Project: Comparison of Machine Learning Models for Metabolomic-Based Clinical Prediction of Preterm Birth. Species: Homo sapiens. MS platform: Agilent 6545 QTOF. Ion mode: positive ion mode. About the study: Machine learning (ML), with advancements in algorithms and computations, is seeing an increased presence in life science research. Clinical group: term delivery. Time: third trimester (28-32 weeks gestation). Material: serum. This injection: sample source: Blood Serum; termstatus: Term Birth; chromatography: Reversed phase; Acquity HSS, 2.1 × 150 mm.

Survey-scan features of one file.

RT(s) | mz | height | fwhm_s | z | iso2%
565 | 439.264 | 7.2e2 | 6 | - | -
566 | 524.850 | 8.2e2 | 13 | 2 | -
566 | 439.228 | 1.7e3 | 3 | 1 | -
566 | 349.196 | 1.1e3 | 4 | - | -
566 | 502.837 | 9.3e2 | 14 | - | -
566 | 298.200 | 1.6e3 | 4 | 1 | -
566 | 186.185 | 1.4e3 | 3 | - | -
567 | 291.155 | 1.3e3 | 4 | - | -
567 | 219.115 | 7.3e2 | 4 | - | -
567 | 276.195 | 4.7e3 | 4 | 1 | -
567 | 505.817 | 1.5e3 | 12 | - | -
568 | 485.145 | 1.1e3 | 3 | - | -
568 | 660.486 | 7.3e2 | 10 | - | -
568 | 326.231 | 2.6e3 | 5 | - | -
568 | 367.207 | 1.0e3 | 4 | - | -
568 | 500.273 | 7.6e2 | 3 | - | -
568 | 258.623 | 7.3e2 | 4 | - | -
568 | 478.291 | 2.8e3 | 3 | 1 | -
569 | 259.129 | 6.6e2 | 4 | - | -
569 | 281.173 | 1.3e3 | 5 | - | -
569 | 295.187 | 1.1e3 | 8 | - | -
569 | 325.176 | 1.1e3 | 6 | - | -
569 | 333.166 | 7.8e2 | 6 | - | -
570 | 505.315 | 3.1e3 | 13 | 1 | -
570 | 483.302 | 3.3e3 | 14 | 2 | -
570 | 337.103 | 2.3e3 | 4 | 1 | -
570 | 387.270 | 1.0e3 | 6 | - | -
570 | 319.188 | 8.3e2 | 17 | - | -
571 | 249.182 | 2.4e3 | 6 | - | -
571 | 526.291 | 1.0e3 | 3 | - | -
571 | 239.127 | 9.4e2 | 4 | - | -
571 | 268.166 | 6.4e2 | 4 | - | -
571 | 317.171 | 2.8e3 | 4 | 1 | -
571 | 348.129 | 1.6e3 | 3 | 1 | -
571 | 502.291 | 1.4e3 | 4 | 1 | -
571 | 311.197 | 1.0e3 | 4 | - | -
571 | 307.166 | 7.4e2 | 5 | - | -
572 | 359.218 | 1.6e3 | 12 | 1 | -
572 | 480.824 | 1.1e3 | 13 | 2 | -
572 | 332.138 | 9.5e2 | 4 | - | -
572 | 368.114 | 3.2e3 | 3 | 1 | 56
572 | 346.132 | 2.5e3 | 4 | - | -
572 | 604.290 | 8.7e2 | 5 | - | -
572 | 644.401 | 6.4e2 | 12 | - | -
572 | 287.632 | 7.2e2 | 4 | - | -
572 | 233.151 | 7.0e2 | 4 | - | -
573 | 288.632 | 1.3e3 | 4 | 2 | -
573 | 539.312 | 9.6e2 | 3 | 2 | -
573 | 627.296 | 9.2e2 | 4 | 1 | -
573 | 423.197 | 2.0e3 | 10 | 1 | -
573 | 279.156 | 9.0e2 | 10 | - | -
573 | 610.306 | 8.6e2 | 4 | - | -
573 | 616.461 | 8.0e2 | 10 | 1 | -
573 | 482.323 | 2.5e3 | 5 | - | -
573 | 504.304 | 1.3e3 | 4 | - | -
573 | 283.187 | 8.0e2 | 13 | - | -
574 | 260.638 | 6.2e2 | 5 | - | -
574 | 209.153 | 6.1e2 | 5 | - | -
574 | 568.337 | 1.2e3 | 4 | 1 | -
574 | 357.277 | 8.2e2 | 4 | - | -
575 | 566.320 | 3.1e3 | 5 | 1 | -
575 | 200.200 | 9.7e2 | 5 | - | -
575 | 373.197 | 1.0e3 | 7 | - | -
575 | 461.289 | 3.7e3 | 11 | - | -
575 | 291.646 | 1.9e3 | 4 | - | -
576 | 458.811 | 1.4e3 | 10 | 2 | -
576 | 622.890 | 6.6e2 | 10 | - | -
576 | 284.330 | 9.2e2 | 10 | - | -
576 | 299.181 | 9.1e2 | 5 | - | -
576 | 292.148 | 6.9e2 | 4 | - | -
577 | 622.389 | 9.4e2 | 11 | 1 | -
577 | 461.790 | 2.0e3 | 11 | 2 | -
577 | 347.160 | 1.2e3 | 4 | - | -
577 | 168.578 | 6.5e2 | 3 | - | -
577 | 437.299 | 6.0e2 | 8 | - | -
577 | 450.297 | 5.9e2 | 10 | 2 | -
578 | 245.153 | 1.4e3 | 3 | - | -
578 | 481.275 | 2.3e3 | 3 | 1 | -
578 | 313.096 | 1.4e3 | 4 | - | -
578 | 485.309 | 1.3e3 | 6 | 1 | -
578 | 347.180 | 1.3e3 | 4 | - | -
579 | 547.283 | 2.9e3 | 3 | - | -
579 | 311.125 | 1.2e3 | 3 | - | -
579 | 367.207 | 1.1e3 | 3 | - | -
579 | 439.235 | 9.4e2 | 3 | - | -
579 | 285.102 | 8.9e2 | 4 | - | -
579 | 252.126 | 6.7e2 | 4 | - | -
579 | 267.135 | 6.1e2 | 4 | - | -
579 | 258.623 | 3.4e3 | 3 | 2 | -
579 | 548.275 | 2.2e3 | 3 | 1 | -
579 | 282.623 | 1.2e3 | 4 | 2 | -
579 | 335.218 | 1.2e3 | 4 | - | -
579 | 475.227 | 8.4e2 | 2 | - | -
579 | 522.255 | 7.1e2 | 3 | - | -
579 | 439.777 | 1.5e3 | 13 | 2 | -
579 | 572.434 | 7.1e2 | 10 | 1 | -
580 | 425.213 | 1.6e3 | 4 | 1 | -
580 | 448.288 | 8.8e2 | 3 | - | -
580 | 439.276 | 3.6e3 | 8 | 1 | -
580 | 270.623 | 1.6e3 | 3 | - | -
580 | 600.375 | 1.4e3 | 10 | 2 | -
580 | 436.798 | 1.1e3 | 14 | - | -
581 | 524.273 | 2.8e3 | 3 | - | -
581 | 548.377 | 1.7e3 | 5 | 1 | -
581 | 578.362 | 1.6e3 | 14 | - | -
581 | 293.150 | 2.4e3 | 2 | 1 | -
581 | 140.068 | 2.1e3 | 5 | - | -
581 | 334.197 | 9.0e2 | 2 | - | -
581 | 271.136 | 8.8e2 | 5 | - | -
582 | 627.297 | 2.7e3 | 7 | 1 | -
582 | 578.864 | 9.8e2 | 15 | - | -
582 | 530.288 | 6.4e2 | 3 | 2 | -
582 | 678.294 | 6.1e2 | 6 | - | -
582 | 483.246 | 6.8e2 | 5 | - | -
582 | 604.290 | 1.9e3 | 7 | - | -
582 | 855.563 | 1.2e3 | 10 | 1 | -
582 | 621.279 | 9.3e2 | 8 | - | -
582 | 281.643 | 7.5e2 | 6 | - | -
582 | 844.473 | 6.7e2 | 5 | - | -
582 | 325.669 | 6.6e2 | 7 | - | -
583 | 303.645 | 1.0e3 | 4 | 2 | -
583 | 798.977 | 3.3e3 | 3 | 2 | -
583 | 548.297 | 2.5e3 | 4 | 2 | -
583 | 287.129 | 2.1e3 | 5 | - | -
583 | 287.632 | 1.9e3 | 6 | - | -
583 | 550.301 | 1.3e3 | 4 | 2 | -
583 | 651.426 | 9.5e2 | 4 | 1 | -
583 | 619.255 | 8.6e2 | 7 | - | -
583 | 835.978 | 8.5e2 | 4 | 2 | -
583 | 832.969 | 8.2e2 | 3 | 2 | -
583 | 806.961 | 6.2e2 | 3 | 2 | -
583 | 841.464 | 6.2e2 | 4 | 2 | -
583 | 288.632 | 4.8e3 | 6 | 2 | -
583 | 289.631 | 1.8e3 | 6 | 2 | -
583 | 558.292 | 1.5e3 | 5 | 1 | -
583 | 546.794 | 1.4e3 | 4 | 2 | -
583 | 807.964 | 7.9e2 | 3 | 2 | -
584 | 255.193 | 3.9e3 | 7 | 1 | -
584 | 200.200 | 3.3e3 | 4 | 1 | -
584 | 280.649 | 1.7e3 | 6 | 2 | -
584 | 563.311 | 8.9e2 | 6 | 2 | -
584 | 844.974 | 7.9e2 | 5 | 2 | -
584 | 564.304 | 6.8e2 | 6 | - | -
584 | 817.952 | 6.2e2 | 3 | 1 | -
584 | 605.293 | 5.9e2 | 7 | - | -
584 | 607.400 | 1.5e3 | 4 | 1 | -
584 | 642.244 | 6.9e2 | 8 | - | -
584 | 551.311 | 3.9e3 | 4 | 2 | -
584 | 810.976 | 1.3e3 | 3 | 2 | -
584 | 271.658 | 8.9e2 | 6 | - | -
584 | 558.792 | 6.1e2 | 5 | - | -
585 | 813.986 | 2.3e3 | 3 | 2 | -
585 | 811.536 | 1.9e3 | 10 | - | -
585 | 560.296 | 9.7e2 | 4 | 2 | -
585 | 563.374 | 2.4e3 | 4 | 1 | -
585 | 300.632 | 9.6e2 | 5 | - | -
585 | 825.985 | 6.0e2 | 5 | 2 | -
585 | 634.306 | 7.5e2 | 4 | - | -
586 | 519.348 | 3.6e3 | 4 | - | -
586 | 972.576 | 1.5e3 | 3 | 1 | -
586 | 575.884 | 7.1e2 | 16 | - | -
586 | 812.539 | 7.0e2 | 11 | - | -
586 | 514.393 | 8.8e2 | 4 | - | -
586 | 554.372 | 6.1e2 | 12 | - | -
586 | 470.366 | 1.2e3 | 4 | 1 | -
587 | 236.221 | 1.7e3 | 4 | - | -
587 | 219.195 | 3.5e3 | 4 | 1 | -
587 | 553.871 | 1.0e3 | 11 | - | -
587 | 426.340 | 9.2e2 | 4 | - | -
587 | 382.315 | 6.3e2 | 5 | - | -
587 | 338.289 | 6.2e2 | 4 | - | -
588 | 417.263 | 3.2e3 | 11 | 2 | -
588 | 140.067 | 1.8e3 | 4 | - | -
588 | 264.252 | 1.7e3 | 4 | - | -
588 | 379.171 | 1.2e3 | 8 | - | -
588 | 556.349 | 2.6e3 | 11 | 2 | -
588 | 327.212 | 6.8e2 | 4 | - | -
588 | 314.340 | 6.6e2 | 10 | - | -
589 | 511.249 | 1.7e3 | 5 | 1 | -
589 | 325.176 | 6.2e2 | 6 | - | -
589 | 149.023 | 1.1e3 | 4 | - | -
589 | 246.623 | 7.5e2 | 4 | - | -
589 | 454.291 | 4.1e3 | 4 | 1 | -
589 | 411.270 | 2.0e3 | 3 | 1 | -
589 | 363.176 | 9.7e2 | 5 | - | -
589 | 414.784 | 9.3e2 | 10 | - | -
589 | 495.254 | 7.4e2 | 3 | - | -
590 | 533.364 | 4.2e3 | 9 | 1 | -
590 | 476.273 | 1.2e3 | 4 | - | -
590 | 395.249 | 2.7e3 | 12 | - | -
590 | 249.182 | 1.1e3 | 17 | - | -
590 | 347.160 | 9.9e2 | 5 | - | -
591 | 453.280 | 6.5e2 | 6 | - | -
591 | 391.162 | 1.6e3 | 4 | 1 | -
591 | 202.590 | 1.6e3 | 4 | 2 | -
591 | 531.858 | 1.2e3 | 14 | 2 | -
591 | 437.192 | 1.1e3 | 9 | 1 | -
591 | 768.513 | 9.8e2 | 11 | - | -
591 | 307.187 | 8.9e2 | 3 | - | -
591 | 223.103 | 6.2e2 | 4 | - | -
591 | 534.336 | 3.4e3 | 13 | - | -
591 | 347.181 | 1.4e3 | 5 | - | -
592 | 767.511 | 2.9e3 | 11 | - | -
592 | 311.197 | 1.9e3 | 4 | 1 | -
592 | 395.751 | 1.3e3 | 10 | - | -
592 | 295.166 | 9.4e2 | 4 | - | -
592 | 379.207 | 1.9e3 | 3 | 1 | -
592 | 142.976 | 8.1e2 | 18 | - | -
593 | 534.838 | 1.9e3 | 12 | 2 | -
593 | 263.197 | 8.9e2 | 7 | - | -
594 | 603.297 | 6.0e2 | 5 | - | -
594 | 297.146 | 8.9e2 | 5 | 2 | -
594 | 397.233 | 8.7e2 | 5 | - | -
594 | 515.311 | 7.0e2 | 4 | - | -
595 | 339.213 | 2.1e3 | 4 | 1 | -
595 | 271.187 | 1.8e3 | 4 | - | -
595 | 381.223 | 1.2e3 | 6 | 1 | -
595 | 509.845 | 1.5e3 | 12 | 2 | -
596 | 651.408 | 9.7e2 | 14 | - | -
596 | 512.323 | 4.1e3 | 12 | 2 | -
597 | 724.487 | 1.4e3 | 11 | - | -
597 | 70.991 | 1.3e3 | 21 | - | -
597 | 315.193 | 1.2e3 | 4 | 1 | -
597 | 373.236 | 1.1e3 | 11 | 2 | -
598 | 317.207 | 7.4e2 | 10 | - | -
598 | 723.485 | 4.4e3 | 10 | - | -
598 | 489.338 | 2.9e3 | 8 | 1 | -
598 | 310.155 | 9.9e2 | 3 | - | -
598 | 194.593 | 6.9e2 | 4 | - | -
598 | 292.654 | 6.7e2 | 4 | - | -
598 | 421.745 | 6.0e2 | 3 | - | -
598 | 546.353 | 2.3e3 | 4 | 1 | -
598 | 568.335 | 8.3e2 | 5 | - | -
598 | 332.221 | 7.5e2 | 3 | - | -
599 | 125.986 | 1.9e3 | 20 | - | -
599 | 185.588 | 1.2e3 | 4 | 2 | -
599 | 84.959 | 9.3e2 | 20 | - | -
599 | 393.156 | 7.0e2 | 4 | - | -
599 | 718.529 | 7.0e2 | 11 | - | -
599 | 651.911 | 6.6e2 | 12 | - | -
599 | 101.950 | 9.6e2 | 18 | - | -
599 | 299.161 | 8.4e2 | 4 | - | -
599 | 215.106 | 8.1e2 | 3 | - | -
599 | 161.096 | 8.8e2 | 4 | - | -
599 | 206.101 | 7.5e2 | 4 | - | -
599 | 209.117 | 5.9e2 | 4 | - | -
600 | 201.975 | 6.7e2 | 12 | - | -
600 | 321.166 | 7.8e2 | 4 | - | -
601 | 629.396 | 1.6e3 | 11 | - | -
601 | 570.353 | 8.8e2 | 5 | 1 | -
601 | 479.319 | 6.3e2 | 12 | 2 | -
601 | 487.832 | 1.7e3 | 11 | 2 | -
601 | 423.197 | 7.5e2 | 7 | - | -
602 | 498.255 | 1.1e3 | 4 | 1 | -
602 | 246.623 | 4.6e3 | 4 | 2 | -
602 | 331.187 | 3.6e3 | 6 | 1 | -
602 | 495.292 | 8.6e2 | 4 | 1 | -
602 | 473.264 | 6.8e2 | 3 | 2 | -
602 | 626.918 | 6.1e2 | 14 | - | -
602 | 490.310 | 4.7e3 | 10 | 2 | -
602 | 276.122 | 8.8e2 | 4 | 2 | -
602 | 305.208 | 6.9e2 | 9 | - | -
602 | 267.136 | 6.3e2 | 4 | - | -
603 | 269.208 | 1.2e3 | 6 | - | -
603 | 629.897 | 9.3e2 | 11 | - | -
603 | 504.307 | 8.7e2 | 3 | - | -
603 | 331.222 | 8.6e2 | 4 | - | -
603 | 429.141 | 7.5e2 | 3 | - | -
604 | 674.503 | 7.2e2 | 11 | - | -
604 | 359.217 | 6.0e2 | 9 | - | -
604 | 329.207 | 4.7e3 | 3 | 1 | -
604 | 468.297 | 4.3e3 | 14 | 2 | -
604 | 607.382 | 1.8e3 | 14 | 2 | -
604 | 465.819 | 1.5e3 | 15 | 2 | -
604 | 327.192 | 1.4e3 | 5 | - | -
604 | 235.167 | 5.9e2 | 4 | - | -
604 | 604.905 | 7.6e2 | 14 | - | -
605 | 467.260 | 4.3e3 | 5 | 1 | -
605 | 140.068 | 1.8e3 | 2 | - | -
605 | 279.194 | 9.1e2 | 4 | - | -
605 | 343.223 | 6.7e2 | 5 | - | -
605 | 457.305 | 6.3e2 | 15 | - | -
605 | 494.288 | 9.1e2 | 2 | 2 | -
605 | 603.297 | 2.4e3 | 8 | - | -
605 | 313.670 | 6.4e2 | 8 | - | -
606 | 521.329 | 1.1e3 | 5 | - | -
606 | 808.975 | 7.4e2 | 6 | - | -
606 | 277.630 | 6.3e2 | 5 | - | -
606 | 526.301 | 1.3e3 | 5 | 1 | -
606 | 534.292 | 1.3e3 | 6 | - | -
606 | 295.642 | 1.2e3 | 7 | 1 | -
606 | 618.244 | 8.3e2 | 8 | - | -
606 | 280.170 | 7.8e2 | 6 | 2 | -
607 | 298.144 | 1.5e3 | 7 | 2 | -
607 | 962.591 | 8.8e2 | 5 | - | -
607 | 297.145 | 3.4e3 | 7 | 2 | -
607 | 762.977 | 2.8e3 | 4 | 2 | -
607 | 524.298 | 2.4e3 | 5 | 2 | -
607 | 276.633 | 1.3e3 | 7 | 2 | -
607 | 913.604 | 9.6e2 | 8 | - | -
607 | 595.254 | 9.2e2 | 7 | 1 | -
607 | 771.964 | 6.7e2 | 4 | 2 | -
607 | 586.307 | 4.5e3 | 6 | 1 | -
607 | 580.290 | 2.0e3 | 7 | - | -
607 | 296.145 | 1.3e3 | 6 | - | -
607 | 522.795 | 1.2e3 | 5 | 2 | -
607 | 808.473 | 8.6e2 | 5 | 1 | -
607 | 799.979 | 7.6e2 | 5 | 2 | -
607 | 796.970 | 6.5e2 | 4 | 2 | -
608 | 526.803 | 7.4e2 | 5 | - | -
608 | 269.643 | 6.9e2 | 6 | - | -
608 | 535.292 | 5.9e2 | 5 | - | -
608 | 790.993 | 1.3e3 | 4 | 2 | -
608 | 293.156 | 6.2e2 | 7 | - | -
609 | 597.279 | 9.8e2 | 8 | - | -
609 | 540.821 | 7.8e2 | 4 | 2 | -
609 | 445.311 | 9.1e2 | 8 | - | -
609 | 480.306 | 8.4e2 | 4 | - | -
610 | 292.654 | 2.1e3 | 6 | - | -
610 | 583.393 | 7.2e2 | 11 | - | -
610 | 98.984 | 3.2e3 | 5 | - | -
610 | 435.292 | 5.9e2 | 11 | - | -
611 | 312.229 | 2.7e3 | 4 | 1 | -
611 | 585.370 | 2.3e3 | 14 | 2 | -
611 | 140.068 | 2.0e3 | 5 | - | -
611 | 869.578 | 1.1e3 | 11 | - | -
611 | 582.892 | 1.0e3 | 12 | - | -
612 | 605.327 | 1.2e3 | 3 | 1 | -
612 | 341.207 | 6.8e2 | 6 | - | -
613 | 635.432 | 4.3e3 | 10 | 1 | -
613 | 443.806 | 1.4e3 | 13 | 2 | -
614 | 365.192 | 1.6e3 | 4 | - | -
614 | 361.161 | 8.2e2 | 4 | - | -
614 | 561.381 | 7.5e2 | 13 | - | -
614 | 349.161 | 1.0e3 | 4 | - | -
614 | 447.286 | 6.5e2 | 12 | - | -
614 | 366.299 | 2.8e3 | 3 | 1 | -
614 | 544.336 | 2.5e3 | 6 | 1 | -
614 | 321.240 | 1.0e3 | 6 | - | -
615 | 630.476 | 6.1e2 | 12 | - | -
615 | 563.357 | 3.2e3 | 12 | 1 | -
615 | 280.654 | 1.8e3 | 6 | 2 | -
615 | 319.223 | 1.8e3 | 5 | 1 | -
616 | 563.858 | 1.9e3 | 12 | - | -
617 | 560.879 | 1.2e3 | 12 | - | -
618 | 421.792 | 1.0e3 | 12 | - | -
618 | 680.430 | 7.0e2 | 12 | - | -
618 | 424.772 | 1.8e3 | 10 | - | -
618 | 243.134 | 8.6e2 | 5 | - | -
619 | 204.138 | 2.8e3 | 4 | 1 | -
619 | 214.216 | 8.2e2 | 4 | - | -
619 | 349.197 | 3.6e3 | 4 | 1 | -
619 | 372.273 | 1.6e3 | 3 | 1 | -
619 | 293.207 | 1.2e3 | 8 | - | -
619 | 709.468 | 6.0e2 | 4 | - | -
619 | 424.271 | 3.9e3 | 11 | - | -
619 | 125.986 | 1.7e3 | 68 | - | -
619 | 825.552 | 1.5e3 | 11 | - | -
620 | 541.343 | 3.6e3 | 13 | 2 | -
620 | 437.192 | 7.0e2 | 16 | - | -
620 | 422.294 | 6.3e2 | 12 | - | -
620 | 538.866 | 1.5e3 | 12 | 2 | -
620 | 665.442 | 1.1e3 | 4 | 1 | -
620 | 115.963 | 7.9e2 | 15 | - | -
620 | 427.244 | 6.4e2 | 7 | - | -
621 | 502.288 | 2.1e3 | 4 | 1 | -
621 | 259.631 | 1.4e3 | 5 | - | -
621 | 592.409 | 9.2e2 | 9 | - | -
621 | 826.555 | 7.0e2 | 13 | - | -
622 | 621.416 | 2.0e3 | 3 | 1 | -
622 | 178.088 | 1.2e3 | 4 | - | -
622 | 461.283 | 6.2e2 | 11 | - | -
622 | 460.277 | 6.7e2 | 4 | - | -
623 | 591.406 | 2.7e3 | 9 | - | -
623 | 438.296 | 2.4e3 | 4 | 1 | -
623 | 194.593 | 1.8e3 | 4 | 2 | -
623 | 658.416 | 1.1e3 | 13 | 2 | -
623 | 333.166 | 7.0e2 | 4 | - | -
623 | 331.187 | 2.5e3 | 4 | 1 | -
623 | 354.262 | 9.7e2 | 4 | - | -
623 | 520.334 | 9.0e2 | 16 | - | -
623 | 240.232 | 7.0e2 | 4 | - | -
623 | 577.391 | 3.0e3 | 2 | - | -
623 | 516.853 | 1.7e3 | 13 | 2 | -
623 | 572.435 | 8.6e2 | 5 | 1 | -
623 | 399.174 | 7.6e2 | 4 | - | -
624 | 249.183 | 1.4e3 | 4 | - | -
624 | 569.299 | 1.7e3 | 4 | - | -
624 | 528.408 | 1.3e3 | 4 | 1 | -
624 | 402.759 | 8.2e2 | 13 | - | -
625 | 285.152 | 3.5e3 | 4 | 2 | -
625 | 513.340 | 2.6e3 | 3 | 1 | -
625 | 294.139 | 8.0e2 | 3 | 2 | -
625 | 587.270 | 7.1e2 | 4 | - | -
625 | 655.938 | 6.0e2 | 14 | - | -
625 | 365.134 | 8.9e2 | 4 | - | -
625 | 434.254 | 7.0e2 | 3 | 2 | -
625 | 519.330 | 3.8e3 | 14 | 2 | -
625 | 575.314 | 1.4e3 | 3 | 1 | -
625 | 285.203 | 1.2e3 | 4 | - | -
